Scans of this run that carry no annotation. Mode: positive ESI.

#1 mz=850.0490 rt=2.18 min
m/z	rel_int
808.000	1.000
808.997	0.139
675.984	0.121
245.935	0.112
246.922	0.072
655.974	0.062
212.914	0.044
227.927	0.040
656.023	0.039
451.947	0.038
693.992	0.038
319.944	0.036
564.978	0.033
431.944	0.032
234.970	0.031
166.955	0.030
122.019	0.029
233.976	0.029
388.657	0.029
689.833	0.029
765.977	0.029
95.006	0.028

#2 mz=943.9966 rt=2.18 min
m/z	rel_int
943.989	1.000
539.863	0.138
384.917	0.121
453.911	0.101
490.870	0.093
941.539	0.085
410.924	0.081
657.965	0.073
648.713	0.069
542.815	0.065
801.187	0.065
521.660	0.057
941.892	0.057
734.220	0.049
680.708	0.045
808.022	0.045
921.952	0.045

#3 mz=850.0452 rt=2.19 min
m/z	rel_int
807.999	1.000
809.006	0.224
245.939	0.114
850.053	0.111
675.982	0.079
185.948	0.051
246.911	0.051
271.931	0.051
693.990	0.048
288.005	0.046
212.919	0.045
227.924	0.045
563.949	0.045
299.932	0.044
359.952	0.043
339.936	0.040
676.987	0.037
274.965	0.036
182.973	0.034
223.944	0.031
228.878	0.031
243.939	0.031

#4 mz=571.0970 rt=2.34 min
m/z	rel_int
301.074	1.000
293.013	0.162
302.074	0.120
294.017	0.058
279.085	0.039
363.011	0.036
204.045	0.031
303.080	0.029

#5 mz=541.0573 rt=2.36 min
m/z	rel_int
271.032	1.000
156.010	0.691
108.044	0.164
273.028	0.085
272.033	0.073
92.049	0.049
157.014	0.049
116.028	0.032
158.007	0.028

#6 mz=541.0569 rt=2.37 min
m/z	rel_int
271.032	1.000
156.010	0.542
108.044	0.150
272.034	0.124
157.014	0.066
273.023	0.055
116.028	0.032
177.972	0.024

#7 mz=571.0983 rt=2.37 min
m/z	rel_int
301.073	1.000
293.015	0.148
302.070	0.109
465.073	0.059
296.013	0.042
427.043	0.042
290.015	0.039
301.866	0.039
227.034	0.036
239.045	0.036
299.185	0.036
301.185	0.036
386.020	0.036
303.086	0.035
303.057	0.034
359.233	0.032
287.781	0.031
295.003	0.031
474.098	0.031
136.075	0.029
294.015	0.028
366.987	0.028

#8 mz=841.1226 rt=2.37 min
m/z	rel_int
301.075	1.000
293.013	0.396
294.016	0.147
302.074	0.097
314.998	0.091
294.997	0.078
298.134	0.068
656.344	0.064
242.021	0.058
458.476	0.058
571.106	0.054
478.534	0.052
231.996	0.048
661.907	0.048
347.996	0.046
357.884	0.044
579.006	0.042
306.024	0.040
319.090	0.038
156.015	0.036
190.904	0.036
263.934	0.036

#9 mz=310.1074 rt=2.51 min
m/z	rel_int
310.103	1.000
182.059	0.873
238.084	0.651
282.077	0.309
210.092	0.305
154.064	0.193
167.075	0.182
195.068	0.182
265.115	0.146
194.059	0.142
180.078	0.120
210.044	0.120
80.946	0.113
274.081	0.102
178.080	0.098
136.930	0.095
192.078	0.095
168.072	0.087
247.107	0.087
153.042	0.080
187.059	0.080
234.055	0.080

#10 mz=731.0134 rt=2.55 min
m/z	rel_int
285.021	1.000
358.987	0.391
156.011	0.382
287.017	0.249
624.992	0.245
377.001	0.224
340.984	0.206
626.988	0.206
157.013	0.197
342.973	0.190
359.982	0.139
322.970	0.121
360.987	0.107
379.004	0.098
158.008	0.094
213.983	0.083
108.043	0.082
92.052	0.076
313.005	0.073
130.016	0.069
447.020	0.068
625.975	0.062

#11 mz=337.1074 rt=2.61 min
m/z	rel_int
337.104	1.000
182.058	0.241
314.086	0.144
306.100	0.139
313.017	0.134
83.054	0.130
202.088	0.125
269.097	0.116
149.025	0.111
259.082	0.111
99.059	0.107
166.085	0.107
315.023	0.102
322.139	0.102
325.146	0.102
192.058	0.097
279.118	0.088
331.207	0.088
230.954	0.083
265.106	0.083
259.149	0.079
239.061	0.074

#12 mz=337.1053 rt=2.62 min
m/z	rel_int
337.107	1.000
322.140	0.128
323.089	0.082
167.079	0.080
190.986	0.075
82.948	0.062
121.098	0.062
228.061	0.062
282.073	0.062
224.029	0.055
124.990	0.053
175.979	0.049
219.059	0.049
297.995	0.049
321.885	0.046
165.067	0.044
193.988	0.044
260.079	0.044
304.134	0.044
231.076	0.042
251.116	0.042
335.110	0.040

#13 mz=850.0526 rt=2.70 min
m/z	rel_int
808.002	1.000
808.999	0.175
543.970	0.172
245.934	0.149
247.935	0.132
675.970	0.087
563.966	0.085
299.928	0.080
807.871	0.076
266.927	0.075
655.968	0.066
704.460	0.061
809.996	0.057
660.325	0.055
695.982	0.055
319.956	0.054
324.946	0.050
122.061	0.049
167.936	0.049
489.752	0.049
748.317	0.049
175.988	0.045

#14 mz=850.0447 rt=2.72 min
m/z	rel_int
807.999	1.000
675.981	0.339
228.908	0.159
185.951	0.132
258.954	0.126
655.979	0.122
808.985	0.121
850.047	0.117
299.927	0.101
246.915	0.094
245.938	0.090
563.979	0.079
693.979	0.077
451.946	0.068
319.929	0.065
809.067	0.065
247.920	0.058
544.978	0.058
385.183	0.056
155.982	0.050
216.948	0.050
226.916	0.050

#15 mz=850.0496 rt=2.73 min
m/z	rel_int
808.003	1.000
246.923	0.155
809.010	0.151
850.046	0.100
543.965	0.059
236.968	0.055
563.975	0.050
243.944	0.047
693.981	0.045
245.933	0.043
299.926	0.043
229.926	0.041
697.008	0.038
295.923	0.035
675.959	0.034
365.023	0.033
583.979	0.033
212.913	0.032
752.995	0.031
300.156	0.031
244.928	0.030
501.005	0.029

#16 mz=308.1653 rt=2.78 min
m/z	rel_int
290.154	1.000
308.161	0.924
306.149	0.433
291.157	0.320
245.092	0.277
229.102	0.216
238.090	0.195
276.178	0.183
299.906	0.171
219.125	0.162
248.124	0.143
178.081	0.131
179.081	0.128
247.114	0.125
193.102	0.122
217.104	0.119
119.055	0.104
265.118	0.101
233.103	0.094
276.242	0.094
150.975	0.091
191.089	0.091

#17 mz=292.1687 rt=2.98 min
m/z	rel_int
193.105	1.000
132.967	0.949
178.083	0.846
204.037	0.821
191.085	0.744
235.137	0.744
290.143	0.744
276.175	0.718
171.184	0.692
231.128	0.667
102.093	0.641
163.032	0.641
276.214	0.641
189.073	0.615
204.090	0.615
211.054	0.615
284.093	0.590
216.114	0.564
247.112	0.564
262.153	0.564
265.108	0.564
277.171	0.564

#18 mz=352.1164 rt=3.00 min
m/z	rel_int
352.117	1.000
179.107	0.183
350.095	0.149
81.079	0.145
221.119	0.119
210.041	0.115
135.077	0.111
107.069	0.094
280.840	0.094
168.075	0.089
172.946	0.089
160.122	0.085
181.085	0.081
311.110	0.077
282.033	0.068
294.766	0.051
324.078	0.051

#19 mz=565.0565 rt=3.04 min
m/z	rel_int
283.031	1.000
168.012	0.235
284.030	0.140
120.043	0.111
285.035	0.107
104.050	0.099
132.055	0.071
498.477	0.066
413.480	0.047
206.077	0.039
220.076	0.039
80.950	0.035
320.107	0.035
125.030	0.033
322.950	0.028
83.930	0.027
285.175	0.027
258.985	0.026
259.098	0.026
281.172	0.026
445.476	0.023
442.845	0.022

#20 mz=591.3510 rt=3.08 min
m/z	rel_int
278.190	1.000
279.193	0.204
233.132	0.173
191.085	0.099
117.068	0.049
178.077	0.041
203.084	0.041
155.086	0.038
205.100	0.037
179.083	0.036
217.102	0.035
91.054	0.032
202.078	0.028
204.090	0.027
218.108	0.026
192.092	0.025
105.070	0.023
234.136	0.022

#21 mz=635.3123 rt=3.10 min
m/z	rel_int
278.191	1.000
312.125	0.305
279.196	0.223
233.131	0.187
218.106	0.069
117.070	0.059
205.099	0.053
191.086	0.049
284.090	0.046
313.126	0.046
105.071	0.045
212.071	0.040
91.053	0.038
178.080	0.038
240.099	0.037
234.134	0.034
192.095	0.031
203.087	0.030
202.077	0.030
204.091	0.028
280.201	0.025

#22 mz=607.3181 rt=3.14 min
m/z	rel_int
278.190	1.000
279.196	0.251
233.134	0.119
117.070	0.096
204.093	0.085
218.106	0.063
217.104	0.054
179.088	0.047
205.101	0.043
205.078	0.042
105.067	0.041
155.090	0.039
192.092	0.038
219.122	0.038
178.073	0.032
317.189	0.032
280.195	0.031
267.944	0.028
271.022	0.027
245.983	0.026
165.067	0.025
605.202	0.025

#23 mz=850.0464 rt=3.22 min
m/z	rel_int
808.002	1.000
675.974	0.172
809.007	0.170
319.934	0.135
850.044	0.090
693.994	0.069
245.939	0.066
810.001	0.059
165.936	0.058
155.983	0.057
212.909	0.055
227.924	0.054
247.933	0.053
185.947	0.052
563.950	0.047
233.117	0.046
636.088	0.045
97.079	0.043
655.970	0.043
225.918	0.041
236.960	0.041
248.918	0.041

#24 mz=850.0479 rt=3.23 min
m/z	rel_int
807.998	1.000
809.000	0.149
245.939	0.138
850.048	0.109
675.980	0.104
655.974	0.096
228.912	0.079
563.967	0.063
246.918	0.054
227.929	0.049
818.809	0.047
207.930	0.045
243.940	0.038
317.941	0.037
319.936	0.037
84.042	0.035
252.000	0.033
259.927	0.033
845.815	0.033
153.984	0.028
212.916	0.028
235.990	0.028

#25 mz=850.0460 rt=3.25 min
m/z	rel_int
807.997	1.000
245.935	0.196
808.988	0.188
675.985	0.185
850.053	0.127
543.959	0.116
233.996	0.098
248.912	0.098
246.923	0.095
297.961	0.095
387.142	0.095
593.994	0.095
228.902	0.090
243.927	0.090
269.935	0.090
810.001	0.090
566.966	0.087
227.924	0.085
523.956	0.085
368.910	0.079
431.975	0.077
503.974	0.077

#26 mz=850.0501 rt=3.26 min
m/z	rel_int
808.006	1.000
809.008	0.151
248.920	0.141
675.977	0.129
246.917	0.112
245.934	0.096
234.966	0.090
182.971	0.084
676.992	0.084
695.982	0.078
185.947	0.073
264.938	0.073
451.928	0.067
243.940	0.066
295.932	0.060
491.914	0.060
319.920	0.058
543.961	0.058
451.953	0.057
850.055	0.057
281.890	0.052
184.943	0.046

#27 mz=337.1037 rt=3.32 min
m/z	rel_int
337.105	1.000
285.061	0.092
145.046	0.080
294.071	0.076
165.074	0.067
159.023	0.064
238.050	0.064
295.068	0.064
210.052	0.058
271.068	0.058
297.063	0.058
312.076	0.058
335.107	0.058
122.095	0.055
330.919	0.055
335.084	0.055
153.084	0.052
271.987	0.052
331.223	0.052
279.115	0.046
316.079	0.046
334.059	0.040

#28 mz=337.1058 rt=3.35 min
m/z	rel_int
337.105	1.000
308.044	0.065
184.134	0.060
331.030	0.058
278.935	0.051
87.044	0.045
143.071	0.043
163.070	0.043
115.073	0.041
335.177	0.041
278.126	0.038
177.012	0.034
332.176	0.034
230.986	0.033
328.908	0.033
168.036	0.031
82.942	0.029
184.113	0.029
242.913	0.027
279.034	0.027
294.846	0.026
212.042	0.024

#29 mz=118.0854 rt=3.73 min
m/z	rel_int
118.086	1.000
106.713	0.111

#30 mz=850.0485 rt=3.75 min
m/z	rel_int
808.002	1.000
850.047	0.142
809.004	0.122
245.937	0.120
675.966	0.076
808.090	0.066
246.916	0.059
225.932	0.049
229.921	0.048
232.915	0.045
319.932	0.043
807.875	0.043
543.967	0.042
809.992	0.041
230.927	0.040
429.948	0.036
299.927	0.035
263.936	0.034
329.982	0.034
530.278	0.034
637.648	0.033
541.972	0.031

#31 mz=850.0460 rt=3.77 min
m/z	rel_int
808.001	1.000
245.937	0.125
809.005	0.116
850.034	0.093
319.936	0.054
339.949	0.053
246.919	0.053
299.936	0.053
256.959	0.048
189.944	0.045
247.931	0.039
243.942	0.038
810.015	0.036
162.919	0.034
514.728	0.034
829.110	0.034
182.977	0.033
232.920	0.033
348.972	0.032
358.935	0.032
337.946	0.031
228.910	0.029

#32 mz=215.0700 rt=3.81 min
m/z	rel_int
184.112	1.000
212.111	0.422
200.045	0.301
131.928	0.295
215.069	0.243
104.010	0.225
154.059	0.225
191.023	0.156
114.955	0.150
185.119	0.150
212.078	0.145
90.909	0.139
189.161	0.139
95.084	0.133
185.228	0.133
156.083	0.121
180.904	0.116
163.106	0.110
121.005	0.104
187.094	0.104
210.985	0.104
155.060	0.098

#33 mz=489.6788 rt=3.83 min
m/z	rel_int
342.117	1.000
489.679	0.982
268.097	0.938
184.111	0.403
333.114	0.360
316.085	0.226
212.106	0.206
276.091	0.201
334.096	0.201
314.086	0.185
269.099	0.159
298.076	0.148
328.102	0.126
294.101	0.116
388.108	0.106
258.080	0.091
292.087	0.085
343.120	0.083
280.065	0.054
240.070	0.052
286.076	0.050
286.105	0.049

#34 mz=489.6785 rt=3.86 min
m/z	rel_int
268.097	1.000
342.118	0.878
489.677	0.612
184.111	0.363
333.112	0.273
212.107	0.224
316.087	0.212
334.096	0.210
276.090	0.181
314.085	0.158
269.100	0.149
298.073	0.134
328.096	0.111
294.103	0.102
185.114	0.088
388.106	0.081
292.084	0.069
286.078	0.065
370.101	0.060
343.117	0.059
213.112	0.052
258.083	0.052

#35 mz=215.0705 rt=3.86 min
m/z	rel_int
184.109	1.000
215.074	0.394
194.796	0.333
94.939	0.313
212.105	0.313
184.131	0.293
213.109	0.283
182.089	0.273
108.915	0.252
187.173	0.222
190.083	0.222
190.122	0.182
113.963	0.162
191.973	0.162
160.004	0.131

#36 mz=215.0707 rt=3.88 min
m/z	rel_int
215.070	1.000
169.951	0.182
190.050	0.141
131.928	0.131
121.010	0.118
127.098	0.111
167.980	0.108
211.807	0.108
206.061	0.101
96.086	0.098
90.930	0.094
155.972	0.094
204.062	0.091
190.964	0.077
213.001	0.077
145.035	0.074
167.951	0.074
149.943	0.071
211.893	0.064
176.024	0.057
213.079	0.057
210.977	0.054

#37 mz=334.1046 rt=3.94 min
m/z	rel_int
334.105	1.000
332.178	0.019
240.173	0.017
199.038	0.015
163.079	0.015
250.037	0.014
330.866	0.013
332.110	0.013
177.121	0.012
233.052	0.012
178.015	0.011
231.997	0.011
286.896	0.011
306.066	0.011
213.026	0.011
176.034	0.010
171.048	0.010
174.945	0.010
247.003	0.010
255.158	0.010
331.077	0.009
317.985	0.008

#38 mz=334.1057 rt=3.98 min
m/z	rel_int
334.105	1.000
277.036	0.033
105.046	0.027
220.037	0.027
290.166	0.023
212.998	0.021
277.155	0.021
309.083	0.021
314.099	0.020
273.035	0.018
145.047	0.017
265.136	0.016
279.207	0.015

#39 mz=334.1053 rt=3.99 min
m/z	rel_int
334.104	1.000
332.218	0.037
191.070	0.035
294.955	0.034
149.054	0.029
82.946	0.028
255.001	0.022
189.110	0.021
228.946	0.021
288.981	0.018
263.126	0.017
212.067	0.015
308.098	0.015

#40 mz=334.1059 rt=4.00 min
m/z	rel_int
334.107	1.000
149.052	0.029
154.057	0.025
101.059	0.024
145.045	0.022
287.056	0.022
109.062	0.021
234.032	0.020
308.945	0.020
325.944	0.019
113.060	0.017
115.960	0.017
284.102	0.016
332.092	0.016
248.184	0.015
264.921	0.015
316.999	0.014
235.949	0.013
241.049	0.013
292.039	0.011
315.849	0.011
331.713	0.009

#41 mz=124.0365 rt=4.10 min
m/z	rel_int
124.035	1.000
99.951	0.151
102.037	0.128
116.965	0.119
113.957	0.082

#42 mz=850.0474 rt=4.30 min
m/z	rel_int
808.001	1.000
675.988	0.194
809.005	0.190
850.044	0.103
245.934	0.096
228.908	0.091
227.925	0.081
563.980	0.067
810.018	0.063
799.694	0.058
247.928	0.055
675.885	0.051
244.927	0.047
566.948	0.043
234.906	0.041
248.892	0.040
319.952	0.038
348.981	0.037
183.951	0.036
276.971	0.036
808.433	0.036
175.003	0.034

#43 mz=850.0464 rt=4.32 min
m/z	rel_int
807.998	1.000
809.006	0.257
675.989	0.182
245.940	0.117
850.056	0.095
182.969	0.084
319.934	0.077
563.969	0.054
246.926	0.053
247.934	0.050
564.965	0.050
299.936	0.046
332.964	0.046
175.993	0.045
185.941	0.044
388.981	0.044
391.927	0.043
845.709	0.043
810.998	0.041
154.975	0.040
227.928	0.039
236.966	0.039

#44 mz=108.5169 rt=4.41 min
m/z	rel_int
87.005	1.000
96.009	0.699
105.017	0.154
82.931	0.125

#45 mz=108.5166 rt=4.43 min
m/z	rel_int
87.004	1.000
96.007	0.395
86.008	0.252
88.027	0.176
95.010	0.138
105.011	0.052

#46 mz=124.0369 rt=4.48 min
m/z	rel_int
124.036	1.000
84.960	0.128
107.059	0.120
108.950	0.107
110.921	0.094
115.940	0.077
83.060	0.056

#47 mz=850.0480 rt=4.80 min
m/z	rel_int
808.005	1.000
808.992	0.133
247.934	0.074
246.920	0.073
471.961	0.049
133.018	0.043
182.971	0.043
809.090	0.041
675.982	0.039
696.030	0.037
228.908	0.036
339.936	0.035
564.972	0.035
248.912	0.034
807.908	0.032
245.937	0.031
563.966	0.031
262.163	0.030
283.954	0.030
289.922	0.030
299.932	0.030
243.948	0.029

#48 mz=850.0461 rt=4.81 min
m/z	rel_int
808.001	1.000
809.000	0.170
850.049	0.133
245.936	0.074
563.960	0.058
675.975	0.056
655.969	0.049
227.930	0.047
244.920	0.041
247.928	0.038
543.961	0.036
543.986	0.033
175.988	0.031
248.912	0.031
256.961	0.031
288.034	0.031
411.934	0.031
366.718	0.030
263.899	0.028
319.940	0.028
374.849	0.028
599.009	0.027

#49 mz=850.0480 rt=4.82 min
m/z	rel_int
807.999	1.000
809.004	0.302
245.932	0.122
850.055	0.108
236.959	0.085
563.968	0.084
675.971	0.082
321.936	0.072
655.971	0.060
297.939	0.052
808.182	0.050
317.942	0.046
248.922	0.044
182.970	0.043
676.988	0.043
227.937	0.040
243.946	0.040
635.884	0.040
710.007	0.039
732.550	0.039
808.104	0.039
383.953	0.037

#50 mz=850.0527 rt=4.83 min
m/z	rel_int
807.998	1.000
809.004	0.268
675.978	0.130
248.917	0.117
245.933	0.100
212.915	0.081
246.928	0.061
808.924	0.057
301.923	0.055
779.159	0.052
810.000	0.052
152.998	0.051
299.938	0.051
451.953	0.049
811.010	0.049
253.053	0.048
259.975	0.046
424.046	0.046
196.001	0.045
256.974	0.045
197.992	0.043
431.948	0.043

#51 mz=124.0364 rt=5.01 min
m/z	rel_int
124.036	1.000
84.961	0.177
102.948	0.071

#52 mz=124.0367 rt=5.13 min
m/z	rel_int
124.038	1.000
88.005	0.047

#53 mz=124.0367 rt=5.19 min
m/z	rel_int
124.038	1.000
122.027	0.196
116.961	0.120
108.958	0.101
95.046	0.095
96.995	0.076
82.063	0.070

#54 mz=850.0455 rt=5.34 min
m/z	rel_int
807.995	1.000
675.973	0.212
245.939	0.160
359.944	0.118
809.015	0.109
227.931	0.106
246.918	0.070
676.991	0.068
815.009	0.058
655.967	0.056
175.988	0.055
228.911	0.053
425.996	0.051
741.746	0.051
254.827	0.049
230.927	0.046
807.850	0.046
811.060	0.046
160.990	0.044
233.977	0.044
807.912	0.043
191.929	0.041

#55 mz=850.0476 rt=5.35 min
m/z	rel_int
807.998	1.000
809.002	0.217
850.045	0.153
246.920	0.097
245.941	0.091
563.953	0.065
675.979	0.065
696.060	0.062
655.986	0.061
248.909	0.058
810.005	0.057
755.103	0.055
564.984	0.052
693.985	0.052
320.925	0.051
154.973	0.048
234.968	0.048
226.915	0.046
266.923	0.046
357.811	0.046
153.986	0.043
655.940	0.043

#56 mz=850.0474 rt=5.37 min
m/z	rel_int
808.004	1.000
245.939	0.194
809.008	0.178
563.968	0.097
808.082	0.073
850.040	0.065
227.932	0.064
317.916	0.064
359.940	0.058
319.943	0.052
209.952	0.050
694.006	0.049
451.960	0.046
582.893	0.045
452.952	0.044
807.806	0.043
809.960	0.039
179.978	0.037
565.957	0.037
583.987	0.037
211.971	0.036
137.955	0.035

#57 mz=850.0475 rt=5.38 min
m/z	rel_int
808.003	1.000
809.000	0.146
246.919	0.117
693.995	0.077
411.945	0.069
850.051	0.069
241.945	0.062
675.979	0.059
695.990	0.055
676.005	0.053
594.890	0.037
779.117	0.036
173.006	0.035
228.911	0.035
243.958	0.035
249.900	0.035
183.954	0.033
359.432	0.033
173.994	0.032
424.703	0.032
408.113	0.030
123.041	0.029

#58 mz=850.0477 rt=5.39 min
m/z	rel_int
808.001	1.000
809.007	0.246
850.052	0.117
675.975	0.096
245.933	0.093
246.925	0.066
686.996	0.062
808.079	0.047
655.984	0.046
155.984	0.044
153.989	0.043
233.985	0.043
187.955	0.042
696.006	0.042
228.908	0.040
812.086	0.040
182.972	0.039
364.127	0.039
449.935	0.039
232.915	0.037
724.702	0.037
369.725	0.036

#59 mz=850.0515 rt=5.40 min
m/z	rel_int
807.998	1.000
850.042	0.163
675.977	0.125
185.944	0.110
695.990	0.084
809.005	0.079
175.988	0.066
172.002	0.059
662.259	0.059
236.958	0.056
243.935	0.051
810.039	0.051
245.935	0.050
248.940	0.050
269.940	0.050
416.751	0.050
563.968	0.050
359.941	0.047
328.974	0.046
223.940	0.044
809.093	0.044
315.939	0.043

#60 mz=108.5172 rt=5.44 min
m/z	rel_int
87.002	1.000
96.009	0.260
99.944	0.095
86.008	0.083
97.028	0.035
